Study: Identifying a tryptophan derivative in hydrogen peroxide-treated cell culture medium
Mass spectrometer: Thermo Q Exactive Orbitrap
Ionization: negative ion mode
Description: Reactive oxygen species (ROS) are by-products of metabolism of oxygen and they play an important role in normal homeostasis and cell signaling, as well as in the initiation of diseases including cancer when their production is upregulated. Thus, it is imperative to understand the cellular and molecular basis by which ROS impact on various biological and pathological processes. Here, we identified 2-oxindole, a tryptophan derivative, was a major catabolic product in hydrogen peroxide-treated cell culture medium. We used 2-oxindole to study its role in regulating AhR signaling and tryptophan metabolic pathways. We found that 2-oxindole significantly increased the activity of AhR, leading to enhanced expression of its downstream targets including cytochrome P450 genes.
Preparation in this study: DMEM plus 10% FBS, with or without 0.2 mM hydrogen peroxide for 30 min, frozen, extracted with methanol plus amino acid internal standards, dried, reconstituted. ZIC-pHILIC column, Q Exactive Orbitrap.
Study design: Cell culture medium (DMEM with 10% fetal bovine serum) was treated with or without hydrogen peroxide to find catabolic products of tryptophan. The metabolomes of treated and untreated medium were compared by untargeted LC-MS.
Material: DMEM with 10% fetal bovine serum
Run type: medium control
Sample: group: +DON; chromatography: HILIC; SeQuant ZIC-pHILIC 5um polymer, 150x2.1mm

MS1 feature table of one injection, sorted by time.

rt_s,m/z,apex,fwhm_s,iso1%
419,170.9961,6.9e4,86,-
419,292.8916,3.6e4,26,-
420,173.9567,1.7e5,30,16
420,194.9392,1.3e5,64,-
420,92.0333,1.2e5,21,-
420,89.0382,8.3e4,21,-
420,310.9022,7.3e4,21,-
420,210.9311,3.7e4,35,-
420,234.9321,3.6e4,24,-
420,337.8984,1.7e4,27,-
422,222.9145,2.4e4,18,-
423,208.9341,1.0e5,32,-
423,258.9210,5.8e4,222,-
423,156.9541,4.2e4,22,-
423,288.9862,3.9e4,21,-
423,91.0298,3.1e4,24,-
423,155.9460,2.8e4,33,-
423,286.9121,2.7e4,27,-
423,272.0187,2.2e4,24,-
423,150.9371,2.2e4,29,-
423,180.9573,2.1e4,19,-
423,134.9595,1.8e4,29,-
423,122.0362,1.8e4,34,-
424,174.9540,1.1e5,30,-
424,94.9966,7.2e4,7,-
424,172.9159,2.0e4,24,-
424,132.0297,1.9e4,31,-
424,173.0572,1.8e4,26,-
424,250.0845,1.8e4,26,-
424,128.4463,1.8e4,14,-
426,106.0600,1.7e5,7,-
426,148.0619,9.2e4,36,-
426,107.0555,6.4e4,22,-
426,89.0084,5.1e4,12,-
426,181.0512,2.4e4,30,-
426,160.0871,2.1e4,34,-
426,174.0858,2.1e4,32,-
426,205.0837,1.9e4,17,-
426,124.0393,1.8e4,54,-
426,258.0996,1.7e4,15,-
426,107.0603,1.7e4,34,-
427,201.1126,3.0e4,26,-
428,233.9239,4.6e4,21,-
428,219.0771,3.9e4,21,-
428,234.9212,2.3e4,29,-
428,311.9017,1.8e4,11,-
430,94.9960,7.4e4,28,-
430,91.0389,7.3e4,21,-
430,172.9982,1.7e4,11,-
430,119.1512,1.7e4,11,-
431,120.0570,3.1e4,13,-
431,170.0790,3.0e4,17,-
432,94.9631,6.6e4,25,-
432,186.1128,2.9e4,22,-
434,106.0206,1.7e5,14,-
434,106.0602,1.5e5,14,-
434,119.0478,2.0e4,22,-
434,217.1090,1.9e4,17,-
434,226.0924,1.8e4,22,-
434,109.0190,1.8e4,39,-
435,160.0620,1.6e5,31,-
435,304.0527,7.9e4,14,-
435,283.1640,2.3e4,9,-
435,207.0770,2.1e4,17,-
435,290.1814,1.9e4,7,-
435,228.1000,1.8e4,27,-
436,119.0352,5.0e4,22,-
436,311.0700,3.3e4,16,-
436,268.9461,2.6e4,18,-
436,101.0346,1.8e4,27,-
436,202.1092,1.8e4,20,-
436,205.1089,1.7e4,39,-
436,109.0602,1.7e4,22,-
438,143.0353,6.2e4,32,-
438,155.0353,4.7e4,9,-
438,281.1119,4.1e4,14,-
438,130.1138,3.3e4,18,-
438,212.0573,2.4e4,41,-
438,132.0303,2.4e4,16,-
438,296.1265,2.4e4,6,-
438,121.0522,2.2e4,51,-
438,203.0568,2.2e4,36,-
438,230.0678,2.1e4,9,-
438,195.0670,2.1e4,30,-
438,162.0300,2.0e4,22,-
438,162.0412,2.0e4,30,-
438,153.0772,2.0e4,31,-
438,284.1266,2.0e4,39,-
438,154.9415,1.7e4,32,-
439,106.0594,1.3e5,21,-
439,136.1001,7.5e4,18,-
439,96.0192,2.0e4,30,-
439,105.9807,1.7e4,13,-
440,140.0707,3.3e4,58,-
440,152.0013,2.0e4,15,-
440,154.0864,2.0e4,135,-
441,129.0313,1.4e5,16,-
441,131.0442,9.3e4,6,-
441,379.9784,8.9e4,15,-
441,121.0284,6.4e4,17,-
